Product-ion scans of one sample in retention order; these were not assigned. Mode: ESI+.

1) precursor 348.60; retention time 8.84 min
119.0821  0.98
119.0852  0.93
133.0982  0.87
159.1138  0.92
171.1146  1.00
329.1684  0.86
331.1938  0.82
343.1877  0.82
345.1644  0.84
345.1722  0.95

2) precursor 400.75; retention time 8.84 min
373.1981  0.31
375.2131  0.30
385.1599  0.35
387.1654  0.35
387.1792  0.37
389.1844  0.29
389.1982  0.31
390.3568  1.00
391.2031  0.29
399.1760  0.30

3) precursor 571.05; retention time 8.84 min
512.2848  0.91
515.2504  0.87
525.2467  0.89
529.2372  0.86
529.2728  0.91
531.2544  0.91
533.2559  0.88
541.2538  0.90
553.2566  1.00
555.2726  0.95

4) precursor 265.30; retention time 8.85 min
105.0686  0.72
105.0715  0.72
119.0821  0.94
131.0846  0.90
143.0835  0.88
145.0971  0.82
145.1022  0.80
157.0997  1.00
171.1145  0.80
173.0961  0.78

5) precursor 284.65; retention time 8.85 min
105.0672  0.90
119.0821  1.00
119.0851  0.99
133.0981  0.68
143.0818  0.71
145.0988  0.87
157.0997  0.83
159.1173  0.70
171.1164  0.83
197.1319  0.70

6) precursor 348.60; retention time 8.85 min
107.0826  0.84
109.0996  0.79
119.0821  0.94
121.0989  1.00
135.0797  0.84
145.0988  0.98
157.0997  0.90
199.1098  0.79
227.1406  0.87
345.1643  0.79

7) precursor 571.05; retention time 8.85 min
512.2751  1.00
513.2447  0.84
513.2797  0.87
515.2279  0.95
517.2533  0.85
529.2694  0.81
531.2413  0.81
533.2266  0.82
539.2665  0.90
541.2733  0.83

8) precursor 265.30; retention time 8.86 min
105.0672  0.87
119.0851  0.87
129.0673  0.63
142.0760  0.62
143.0835  0.78
145.1005  0.80
157.0962  1.00
157.1015  0.74
159.1173  0.63
171.1145  0.76

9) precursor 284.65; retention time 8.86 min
105.0672  0.81
105.0700  0.72
107.0841  0.85
119.0836  0.78
119.0867  0.87
131.0814  0.70
131.0846  0.81
145.1005  1.00
157.0979  0.97
171.1164  0.70

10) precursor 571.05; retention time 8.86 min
512.2783  0.90
513.2479  1.00
515.2598  0.83
517.2374  0.81
525.2433  0.94
527.2400  0.83
527.2625  0.78
541.2602  0.86
555.2526  0.76
557.2358  0.76

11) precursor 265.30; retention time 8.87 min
105.0687  1.00
107.0856  0.62
119.0822  0.83
129.0690  0.72
131.0831  0.72
143.0819  0.66
143.0852  0.64
145.1006  0.74
157.0981  0.71
157.1016  0.80

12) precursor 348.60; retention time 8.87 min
119.0837  0.89
145.0989  1.00
157.1016  0.62
329.1787  0.65
331.0764  0.61
331.0815  0.94
331.0866  0.77
336.2304  0.64
339.1946  0.69
343.1904  0.72

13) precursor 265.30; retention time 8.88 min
105.0701  0.93
119.0822  1.00
131.0831  0.90
143.0852  0.79
145.1006  0.92
155.0829  0.72
157.0998  0.92
159.1156  0.70
169.0988  0.69
171.1147  0.94

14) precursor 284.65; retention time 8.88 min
93.0676  0.51
105.0672  1.00
107.0812  0.58
119.0822  0.74
131.0815  0.59
145.0989  0.64
157.0998  0.69
157.1033  0.54
161.0944  0.64
169.0988  0.56

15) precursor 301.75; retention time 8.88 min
105.0687  1.00
107.0827  0.86
119.0852  0.64
131.0831  0.72
135.0782  0.75
145.1006  0.82
151.0743  0.73
151.0777  0.66
157.0981  0.63
195.1131  0.67

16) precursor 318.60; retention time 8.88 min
107.0841  0.66
119.0837  0.60
131.0831  0.61
143.0852  0.77
145.0989  0.86
159.1156  1.00
173.0963  0.67
313.1743  0.79
315.1599  0.72
315.1898  0.64

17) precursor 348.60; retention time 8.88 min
107.0827  0.56
119.0822  0.65
157.0998  0.59
329.1660  0.57
331.0815  0.71
331.0866  1.00
336.2253  0.53
336.2330  0.56
337.1810  0.50
345.1750  0.53

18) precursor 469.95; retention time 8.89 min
439.2108  0.67
441.2225  0.79
443.1945  0.77
443.2211  0.67
445.1916  0.75
447.1961  0.69
455.2054  0.71
457.2173  0.81
459.1946  0.71
459.2337  1.00

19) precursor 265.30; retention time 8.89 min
105.0686  0.78
107.0841  0.69
119.0852  0.80
131.0831  0.77
143.0835  0.85
145.0972  1.00
145.1006  0.74
157.0980  0.97
159.1138  0.76
159.1173  0.72

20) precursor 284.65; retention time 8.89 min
105.0657  0.78
105.0686  0.99
107.0855  0.80
119.0836  0.87
121.0989  0.74
133.0998  0.79
133.1030  0.88
145.1006  0.79
157.0997  1.00
161.0943  0.74

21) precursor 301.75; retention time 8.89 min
105.0686  0.82
119.0836  0.80
121.1004  0.66
133.0966  0.83
145.1022  0.76
151.0708  1.00
151.0742  0.88
157.0980  0.85
171.1146  0.77
187.1120  0.64

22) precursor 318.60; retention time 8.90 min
105.0657  0.91
131.0798  0.85
131.0847  0.83
145.0972  0.93
145.1006  1.00
161.0961  0.82
171.1146  0.85
313.1816  0.91
315.1573  0.87
315.1647  0.85

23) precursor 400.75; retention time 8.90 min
373.1249  0.93
373.1628  0.92
373.1981  0.81
375.2076  0.62
383.1842  0.58
385.1956  0.61
387.1792  0.85
389.1927  0.69
390.3595  1.00
393.1881  0.59

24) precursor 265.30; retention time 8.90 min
105.0672  1.00
119.0836  0.93
131.0831  0.97
135.0781  0.85
143.0835  0.78
145.0972  0.97
145.1006  0.78
155.0828  0.95
157.0980  0.93
159.1155  0.79

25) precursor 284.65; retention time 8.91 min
55.0524  0.69
81.0682  0.76
107.0855  0.72
119.0806  1.00
119.0867  0.71
131.0847  0.69
143.0852  0.73
145.1006  0.78
157.0980  0.77
157.1015  0.71

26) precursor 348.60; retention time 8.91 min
145.0972  0.87
157.0980  0.81
173.0925  0.80
329.1684  0.90
331.0788  0.95
331.1912  0.91
331.2116  0.94
336.2328  0.99
345.1617  0.87
345.1670  1.00

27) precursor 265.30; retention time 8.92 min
105.0672  0.79
107.0826  0.54
119.0836  0.74
131.0830  0.62
143.0835  0.67
143.0868  0.70
145.0988  0.70
145.1022  0.72
157.0997  1.00
169.0969  0.59

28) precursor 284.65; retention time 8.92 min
62.9987  0.78
91.0539  0.78
105.0672  0.87
107.0826  0.73
119.0836  1.00
131.0830  0.82
143.0835  0.86
157.0980  0.92
159.0801  0.79
183.1164  0.79

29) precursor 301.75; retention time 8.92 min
119.0836  1.00
123.0781  0.56
145.1005  0.89
151.0707  0.83
151.0759  0.94
155.0845  0.60
157.0997  0.77
169.0969  0.57
183.1183  0.60
299.1665  0.58

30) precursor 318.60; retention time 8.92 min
119.0821  0.75
119.0852  0.80
135.0797  0.85
145.1005  1.00
157.1015  0.80
169.0987  0.80
200.1075  0.85
311.1651  0.99
313.1841  0.90
315.1548  0.73

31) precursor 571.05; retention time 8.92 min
513.2479  0.77
527.2529  0.82
529.2469  0.72
529.2792  0.79
537.2441  0.70
541.2243  0.72
543.2969  1.00
545.2422  0.70
555.2891  0.89
569.2362  0.78

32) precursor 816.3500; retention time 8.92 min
647.2681  0.18
649.2769  0.19
669.2811  0.31
669.3065  1.00
670.2984  0.20
670.3093  0.36
670.3202  0.32
671.3201  0.20
685.2825  0.24
685.3009  0.20

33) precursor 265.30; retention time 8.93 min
105.0686  0.92
119.0852  0.77
131.0830  0.69
142.1212  0.69
143.0818  0.98
143.0852  0.78
145.0988  0.72
157.0997  1.00
159.1155  0.76
169.0987  0.66

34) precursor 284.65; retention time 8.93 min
105.0686  1.00
119.0806  0.93
119.0836  0.77
121.0603  0.70
133.0998  0.69
143.0835  0.70
145.0988  0.69
157.0962  0.81
159.1138  0.69
195.1169  0.69

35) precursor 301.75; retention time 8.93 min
105.0657  0.69
105.0701  0.78
119.0836  1.00
143.0818  0.69
145.0988  0.62
151.0707  0.87
151.0742  0.91
171.1146  0.81
197.1300  0.59
299.1641  0.95

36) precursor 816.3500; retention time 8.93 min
669.2702  0.18
669.2920  0.49
669.3029  1.00
669.3210  0.77
670.3020  0.26
670.3093  0.32
670.3238  0.25
670.3347  0.32
671.3091  0.20
685.2899  0.19

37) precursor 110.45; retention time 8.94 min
51.0210  0.15
58.0642  1.00
59.0708  0.28
59.0730  0.32
62.9275  0.29
65.0373  0.20
77.0370  0.30
79.0535  0.19
91.0526  0.23
91.0553  0.16

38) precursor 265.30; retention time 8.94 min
105.0672  0.85
119.0821  0.93
131.0831  0.71
142.1213  1.00
143.0818  0.70
143.0852  0.79
145.0989  0.67
145.1023  0.66
157.0980  0.88
171.1146  0.66

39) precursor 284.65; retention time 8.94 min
62.9987  0.80
98.9806  0.76
105.0672  0.85
107.0826  0.74
119.0806  0.84
119.0852  0.92
131.0815  0.82
143.0835  0.89
145.0989  1.00
157.0997  0.82

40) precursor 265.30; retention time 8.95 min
105.0686  1.00
107.0856  0.65
119.0837  0.77
129.0674  0.77
131.0847  0.67
142.1196  0.66
143.0818  0.75
145.1006  0.76
157.0980  0.81
171.1146  0.64

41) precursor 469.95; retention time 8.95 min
441.2194  0.69
443.0968  1.00
445.2210  0.63
447.2523  0.64
451.2066  0.75
455.2022  0.63
455.2382  0.80
457.2112  0.67
459.2305  0.62
459.2396  0.88

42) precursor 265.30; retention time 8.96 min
105.0687  0.85
119.0852  0.99
131.0815  0.74
131.0847  0.74
133.0999  0.64
135.0782  0.67
143.0853  0.72
145.0989  1.00
157.0998  0.86
159.1174  0.64

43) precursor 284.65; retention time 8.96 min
98.9807  0.94
98.9835  0.83
105.0701  0.94
107.0841  0.82
119.0822  0.91
131.0831  0.97
145.0972  0.88
145.1006  0.87
157.0981  1.00
157.1016  0.86

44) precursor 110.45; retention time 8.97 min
51.0210  0.18
55.0524  0.18
58.0642  1.00
59.0708  0.29
62.9275  0.36
65.0373  0.19
77.0370  0.38
77.0395  0.27
79.0523  0.19
91.0526  0.28

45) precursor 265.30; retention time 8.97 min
105.0687  0.69
107.0841  0.50
119.0837  1.00
133.0983  0.48
143.0836  0.62
145.1006  0.59
155.0811  0.52
157.0981  0.63
159.1138  0.58
263.1612  0.52

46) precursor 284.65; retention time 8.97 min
98.9821  1.00
98.9849  0.75
105.0701  0.67
107.0841  0.74
119.0822  0.92
129.0690  0.64
131.0831  0.82
155.0829  0.70
159.0820  0.69
209.1314  0.64

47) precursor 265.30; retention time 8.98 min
105.0687  0.96
119.0822  0.85
119.0852  0.74
131.0831  0.69
143.0852  0.75
145.1006  0.77
147.0790  0.85
157.0998  0.91
263.1588  0.83
263.1634  1.00

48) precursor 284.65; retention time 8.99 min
98.9807  0.71
98.9835  0.65
105.0658  1.00
131.0815  0.59
133.0999  0.75
143.0835  0.73
157.0998  0.68
159.0784  0.58
171.1165  0.57
233.0690  0.78

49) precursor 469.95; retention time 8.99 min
439.2137  0.96
441.2225  0.86
443.2092  0.93
445.1885  1.00
445.2152  0.83
455.2113  0.79
457.2263  0.93
459.1945  0.91
459.2397  0.92
461.2303  0.79

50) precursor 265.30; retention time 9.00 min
105.0687  0.99
119.0852  1.00
131.0831  0.65
133.0999  0.76
145.0972  0.65
157.0980  0.70
157.1015  0.75
159.1138  0.71
263.1634  0.75
263.1679  0.75

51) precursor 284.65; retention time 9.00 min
98.9821  0.96
105.0672  0.85
119.0837  0.94
121.0619  0.71
131.0847  0.72
133.0982  1.00
143.0819  0.87
157.0963  0.90
157.1015  0.79
233.0733  1.00

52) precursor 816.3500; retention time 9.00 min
645.3091  0.44
661.1675  0.43
661.1783  0.68
661.1927  0.89
661.2036  0.58
662.1822  0.43
689.1727  0.48
689.1912  1.00
689.2022  0.78
690.1939  0.49

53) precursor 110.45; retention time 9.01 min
51.0221  0.12
55.0535  0.12
58.0631  1.00
59.0719  0.24
62.9275  0.33
65.0362  0.19
65.0385  0.14
77.0371  0.35
79.0510  0.15
91.0527  0.26

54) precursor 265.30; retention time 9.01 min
105.0673  0.95
105.0701  0.91
119.0837  1.00
131.0831  0.77
133.0983  0.74
143.0853  0.82
145.1006  0.88
147.0807  0.82
157.0998  0.84
171.1165  0.75

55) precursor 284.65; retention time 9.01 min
62.9977  0.85
98.9821  0.86
105.0687  0.67
107.0842  0.58
119.0837  0.67
133.0999  0.57
143.0836  0.55
145.1006  0.58
157.0981  0.57
233.0734  1.00

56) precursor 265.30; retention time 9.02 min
91.0527  0.61
105.0673  0.92
107.0827  0.61
119.0837  1.00
133.0983  0.74
145.0990  0.93
147.0773  0.65
157.0981  0.79
171.1165  0.65
263.1612  0.69

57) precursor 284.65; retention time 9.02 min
62.9988  0.59
98.9807  0.71
105.0673  0.65
107.0842  1.00
119.0837  0.64
131.0815  0.57
143.0819  0.62
145.0990  0.61
157.1016  0.72
173.0926  0.56

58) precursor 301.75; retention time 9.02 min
105.0687  0.60
107.0842  0.61
119.0837  0.61
133.1015  0.58
143.0853  0.61
145.1023  0.81
157.0998  0.64
157.1034  0.60
171.1165  1.00
299.1667  0.59

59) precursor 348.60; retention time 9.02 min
105.0673  0.84
119.0837  0.91
145.0990  0.82
157.0981  1.00
173.0945  0.99
213.1252  0.82
331.1889  0.98
333.1666  0.83
339.1843  0.87
345.0577  0.89

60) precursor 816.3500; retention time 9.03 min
647.3687  0.26
653.2216  0.26
661.1749  0.30
661.1821  0.40
661.2038  0.32
689.1656  0.38
689.1877  1.00
689.2025  0.51
690.1720  0.29
690.1831  0.28

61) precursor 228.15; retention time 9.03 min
91.0527  0.94
105.0687  1.00
115.0527  0.54
119.0853  0.90
128.0583  0.62
129.0690  0.59
131.0831  0.66
143.0836  0.71
145.0990  0.58
157.0981  0.50

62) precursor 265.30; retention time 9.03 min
105.0673  0.91
119.0837  0.89
119.0868  0.82
133.0983  0.74
135.0782  0.75
143.0836  0.87
155.0847  0.79
157.0999  1.00
171.1129  0.83
223.0591  0.79

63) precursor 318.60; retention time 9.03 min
91.0527  0.79
105.0673  0.59
107.0842  0.61
119.0822  0.70
143.0836  0.57
145.0973  0.70
169.0989  0.58
210.0317  0.67
210.0358  1.00
315.1600  0.55

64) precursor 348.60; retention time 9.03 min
119.0822  0.95
145.0990  0.65
303.0423  0.63
303.0497  0.90
328.0515  0.62
328.0591  0.73
331.0458  0.64
345.0577  0.98
346.0598  0.83
346.0728  1.00

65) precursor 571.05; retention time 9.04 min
513.2515  0.93
525.2471  0.79
527.2598  0.89
529.2731  1.00
541.2411  0.79
543.2548  0.84
545.2689  0.80
547.2769  0.82
555.2764  0.84
565.2446  0.82

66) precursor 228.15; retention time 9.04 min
91.0527  0.93
105.0673  1.00
107.0842  0.58
119.0837  0.87
128.0615  0.62
129.0674  0.56
131.0831  0.75
143.0836  0.65
145.1007  0.62
157.0981  0.55

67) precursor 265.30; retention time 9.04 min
119.0807  0.42
119.0837  0.52
131.0847  0.44
143.0802  0.43
143.0853  0.43
145.0973  0.40
145.1007  0.40
157.0999  0.45
159.1139  0.40
223.0612  1.00

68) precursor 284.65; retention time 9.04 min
62.9988  0.66
98.9821  1.00
105.0687  0.75
107.0827  0.76
119.0837  0.67
131.0847  0.65
133.0999  0.64
145.0990  0.77
147.0791  0.72
157.0981  0.71

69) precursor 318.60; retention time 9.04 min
91.0527  1.00
119.0837  0.59
131.0864  0.62
135.0766  0.50
157.0981  0.47
173.0908  0.48
210.0317  0.81
210.0378  0.78
265.1187  0.58
315.1550  0.50

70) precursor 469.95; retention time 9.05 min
441.2256  0.83
443.1857  0.77
443.2064  0.88
445.2183  0.72
445.2480  0.72
455.2145  1.00
457.2174  0.81
457.2354  0.77
459.2338  0.72
461.2305  0.75

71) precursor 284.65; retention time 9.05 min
62.9977  0.83
98.9821  1.00
98.9849  0.60
105.0672  0.60
119.0837  0.62
124.9981  0.57
143.0819  0.63
157.0981  0.70
171.1165  0.61
195.1150  0.59

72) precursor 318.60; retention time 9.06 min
91.0526  1.00
119.0852  0.62
121.0619  0.59
210.0337  0.60
210.0419  0.64
265.1164  0.62
265.1233  0.76
313.1470  0.58
313.1718  0.58
315.1525  0.61

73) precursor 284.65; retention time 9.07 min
62.9977  0.82
98.9821  1.00
105.0672  0.72
105.0701  0.57
119.0822  0.83
124.9981  0.51
145.0989  0.58
157.0981  0.53
159.1138  0.50
160.9750  0.55

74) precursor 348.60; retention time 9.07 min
297.0411  0.21
300.0609  0.15
303.0496  0.78
304.0524  0.14
328.0565  0.86
329.0641  0.24
331.0458  0.47
345.0602  1.00
346.0675  0.97
347.0685  0.15

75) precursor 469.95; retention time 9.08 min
207.0900  1.00
441.2196  0.69
443.2152  0.64
445.1827  0.60
447.1991  0.58
455.1905  0.64
455.2114  0.57
457.2024  0.64
459.2187  0.59
467.2040  0.63

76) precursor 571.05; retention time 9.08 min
515.2570  1.00
517.2505  0.80
525.2567  0.80
527.2662  0.86
529.2698  0.81
543.2711  0.77
543.2808  0.84
553.2503  0.96
555.2531  0.88
557.2761  0.81

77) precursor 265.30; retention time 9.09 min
105.0672  0.81
105.0701  0.69
119.0822  0.77
131.0831  0.71
143.0819  0.73
143.0853  0.69
157.0963  0.73
171.1165  0.61
183.1184  0.64
223.0569  1.00

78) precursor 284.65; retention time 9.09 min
62.9988  1.00
64.9943  0.29
98.9821  0.98
105.0687  0.39
119.0822  0.32
119.0868  0.31
124.9965  0.49
131.0831  0.30
160.9750  0.44
171.1147  0.30

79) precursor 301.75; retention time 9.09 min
105.0716  0.45
107.0841  0.45
135.0782  0.39
143.0836  0.44
145.0989  0.42
157.0963  0.52
299.1036  0.56
299.1133  1.00
299.1230  0.41
299.1619  0.57

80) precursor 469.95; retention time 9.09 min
207.0900  1.00
437.2008  0.36
443.2034  0.49
443.2241  0.39
445.2123  0.35
455.2024  0.43
455.2324  0.35
457.2263  0.38
459.2097  0.40
465.2004  0.54

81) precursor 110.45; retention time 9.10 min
55.0525  0.15
58.0642  1.00
59.0708  0.24
62.9286  0.28
65.0373  0.18
67.0520  0.14
77.0371  0.29
79.0510  0.14
79.0536  0.15
91.0513  0.23

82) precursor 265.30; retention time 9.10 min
105.0658  0.84
105.0687  0.91
119.0822  0.77
131.0832  1.00
133.0983  0.64
143.0803  0.68
143.0836  0.70
145.0973  0.73
157.0964  0.81
171.1129  0.66

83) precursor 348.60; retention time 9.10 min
119.0837  0.34
303.0522  0.61
328.0566  0.63
331.0382  0.32
331.0433  0.34
331.1941  0.32
345.0578  1.00
345.0682  0.68
346.0651  0.81
346.0755  0.48

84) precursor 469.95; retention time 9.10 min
207.0901  1.00
437.1922  0.23
443.2036  0.35
445.2214  0.22
455.2026  0.28
457.2145  0.23
459.2159  0.26
461.2336  0.22
461.2457  0.21
465.2036  0.29

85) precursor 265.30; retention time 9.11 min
105.0658  0.75
105.0702  1.00
107.0842  0.68
119.0807  0.72
119.0837  0.81
131.0848  0.72
143.0836  0.98
145.0990  0.98
157.0999  0.74
159.1139  0.74

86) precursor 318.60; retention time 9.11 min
105.0687  0.62
131.0864  0.66
143.0836  0.71
145.0990  0.81
159.1157  0.61
161.0962  0.68
187.1122  0.60
313.1819  1.00
315.1850  0.80
315.1949  0.68

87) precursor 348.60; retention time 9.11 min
119.0837  0.71
303.0473  0.61
303.0522  0.71
328.0566  0.71
337.1888  0.57
337.1966  0.61
345.0630  1.00
346.0624  0.81
346.0703  0.81
346.0755  0.55

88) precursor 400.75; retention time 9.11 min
207.0921  0.80
373.1659  0.80
373.1931  1.00
375.1699  0.67
375.1917  0.68
375.2080  0.81
381.2004  0.69
387.1740  0.88
389.1931  0.86
399.2184  0.70

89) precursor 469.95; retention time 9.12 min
207.0901  1.00
437.1981  0.30
441.2168  0.24
443.2183  0.36
443.2361  0.24
445.2155  0.23
457.2175  0.26
459.2249  0.23
465.2067  0.36
467.2011  0.24

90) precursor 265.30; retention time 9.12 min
105.0687  0.80
117.0686  0.69
119.0837  1.00
129.0690  0.78
131.0847  0.73
133.0982  0.78
143.0819  0.80
145.1006  0.79
155.0846  0.75
157.0980  0.94

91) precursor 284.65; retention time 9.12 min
62.9988  0.91
98.9807  0.92
98.9835  1.00
119.0837  0.86
133.0966  0.68
133.1015  0.73
145.0989  0.70
157.0488  0.58
157.0998  0.58
159.1138  0.67

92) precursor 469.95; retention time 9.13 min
207.0920  1.00
437.1978  0.42
441.2195  0.32
443.1974  0.32
443.2092  0.39
445.1856  0.37
445.2063  0.33
455.2293  0.37
459.2036  0.34
465.1973  0.39

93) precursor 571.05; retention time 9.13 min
515.2410  1.00
516.2484  0.44
516.2643  0.29
517.2504  0.27
525.2501  0.28
527.2596  0.31
529.2535  0.27
541.2376  0.25
555.2629  0.27
557.2328  0.25

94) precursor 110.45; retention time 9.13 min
51.0210  0.14
58.0642  1.00
59.0719  0.28
62.9275  0.24
65.0373  0.15
67.0531  0.14
77.0370  0.30
79.0523  0.13
84.0786  0.13
91.0526  0.26

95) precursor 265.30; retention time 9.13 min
105.0672  1.00
119.0821  0.90
143.0819  0.85
143.0852  0.77
145.0972  0.82
157.0980  0.91
157.1015  0.80
159.1120  0.71
159.1156  0.83
169.0988  0.76

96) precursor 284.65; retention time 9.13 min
62.9954  0.87
62.9976  0.88
98.9821  0.99
105.0672  0.88
107.0827  0.71
119.0806  0.87
119.0837  1.00
131.0847  0.87
143.0835  0.74
145.0972  0.68

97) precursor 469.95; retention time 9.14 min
207.0920  1.00
437.2007  0.40
441.2224  0.44
443.2210  0.50
445.2181  0.43
445.2478  0.48
453.2217  0.41
455.2443  0.41
457.2233  0.47
465.2064  0.45

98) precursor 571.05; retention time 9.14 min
497.2318  0.09
497.2474  0.09
515.2155  0.09
515.2473  1.00
516.2452  0.37
516.2516  0.40
517.2440  0.12
517.2568  0.11
517.2632  0.08
557.2262  0.09

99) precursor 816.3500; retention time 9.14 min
641.3035  0.85
655.3256  0.82
665.3431  0.95
669.2959  0.85
669.3032  0.90
671.3458  0.81
685.3674  1.00
689.3054  0.79
691.2859  0.79
735.3804  0.80

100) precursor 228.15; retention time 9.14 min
57.0683  0.70
91.0526  0.85
105.0687  1.00
119.0822  0.85
119.0852  0.83
128.0614  0.64
131.0847  0.62
143.0819  0.58
145.0989  0.60
157.0980  0.58

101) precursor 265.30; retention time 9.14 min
105.0687  1.00
107.0841  0.55
119.0837  0.93
129.0658  0.62
131.0831  0.74
135.0782  0.58
143.0836  0.82
157.0998  0.85
157.1033  0.62
171.1147  0.68

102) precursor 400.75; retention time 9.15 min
373.1902  0.57
373.2064  0.55
381.2468  0.84
381.2523  1.00
383.1789  0.52
387.1738  0.62
387.1821  0.66
387.1876  0.61
389.1901  0.54
389.2012  0.58

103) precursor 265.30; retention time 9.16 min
105.0687  0.95
119.0806  0.70
119.0868  0.60
131.0831  0.65
143.0836  0.74
145.1006  0.65
155.0864  0.57
157.0980  1.00
157.1033  0.60
171.1147  0.69

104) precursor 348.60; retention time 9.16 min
126.0503  0.45
240.2320  1.00
241.2340  0.14
262.2146  0.62
263.2180  0.12
307.2724  0.87
308.2698  0.11
308.2747  0.12
331.1913  0.15
337.1964  0.14

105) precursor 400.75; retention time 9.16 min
373.1983  0.40
373.2091  0.28
375.2105  0.30
381.2413  0.46
381.2523  1.00
381.2633  0.35
387.1738  0.36
387.1959  0.29
389.1818  0.38
389.1929  0.35

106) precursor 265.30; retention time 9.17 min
105.0672  0.97
107.0841  0.72
119.0806  0.74
119.0852  1.00
131.0831  0.82
143.0835  0.90
145.0972  0.92
145.1023  0.83
157.0997  0.87
171.1146  0.72

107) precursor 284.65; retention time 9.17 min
105.0672  0.90
105.0715  0.56
107.0826  0.63
119.0837  1.00
133.0998  0.72
145.0972  0.62
145.1006  0.52
157.0997  0.91
159.1138  0.58
171.1146  0.50

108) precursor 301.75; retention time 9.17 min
105.0672  0.79
119.0806  0.53
119.0837  1.00
131.0847  0.62
133.0982  0.53
135.0781  0.79
145.0972  0.59
145.1006  0.56
276.1383  0.57
299.1617  0.63

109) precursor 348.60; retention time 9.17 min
119.0821  0.12
121.1005  0.10
126.0502  0.45
240.2320  1.00
241.2361  0.13
262.2145  0.55
307.2723  0.78
308.2771  0.12
337.1886  0.11
337.1963  0.10

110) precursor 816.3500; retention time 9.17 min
497.2379  1.00
498.2339  0.29
515.2377  0.45
515.2473  0.85
515.2632  0.19
516.2387  0.19
649.2985  0.20
669.2958  0.25
669.3067  0.44
669.3176  0.36

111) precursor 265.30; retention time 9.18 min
105.0658  0.54
105.0686  0.55
107.0826  0.49
119.0837  1.00
119.0867  0.44
133.0998  0.44
143.0852  0.49
145.0972  0.68
157.0962  0.59
171.1146  0.44

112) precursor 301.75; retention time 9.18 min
105.0686  0.71
107.0855  1.00
119.0806  0.89
119.0852  0.74
121.1005  0.77
123.0781  0.68
145.1039  0.69
157.0997  0.80
159.1138  0.72
195.1149  0.83

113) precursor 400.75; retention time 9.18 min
373.2036  0.57
375.2131  0.41
377.2171  0.47
381.2494  1.00
385.1985  0.41
387.1765  0.44
389.1817  0.44
389.1927  0.47
395.1949  0.38
398.3379  0.68

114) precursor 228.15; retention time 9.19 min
55.0524  0.62
91.0512  0.64
93.0676  0.60
95.0827  0.61
105.0672  1.00
119.0836  0.90
129.0673  0.63
143.0835  0.59
145.1005  0.60
146.0219  0.60

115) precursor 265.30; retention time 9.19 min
105.0672  0.75
107.0826  0.59
119.0836  1.00
143.0818  0.79
145.0988  0.96
157.0980  0.66
157.1015  0.70
159.1155  0.76
171.1164  0.59
211.0745  0.62

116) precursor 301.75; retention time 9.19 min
119.0836  0.75
131.0830  0.69
133.0966  0.74
157.1015  0.80
159.0801  0.67
169.0987  0.82
181.0970  0.77
197.1320  0.76
276.1383  1.00
299.1641  0.87

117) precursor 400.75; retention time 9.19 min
373.1872  0.35
373.2035  0.34
375.1913  0.37
375.2103  0.35
381.2521  0.52
383.1842  0.38
385.1956  0.34
387.1681  0.34
389.1871  0.44
398.3406  1.00

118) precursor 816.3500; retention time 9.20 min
497.2347  1.00
498.2369  0.28
515.2375  0.29
515.2440  0.47
515.2567  0.35
669.2921  0.22
669.2993  0.19
669.3066  0.33
669.3138  0.27
669.3247  0.22

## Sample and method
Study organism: Water
Method: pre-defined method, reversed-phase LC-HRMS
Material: river water passive sampler extract
MassIVE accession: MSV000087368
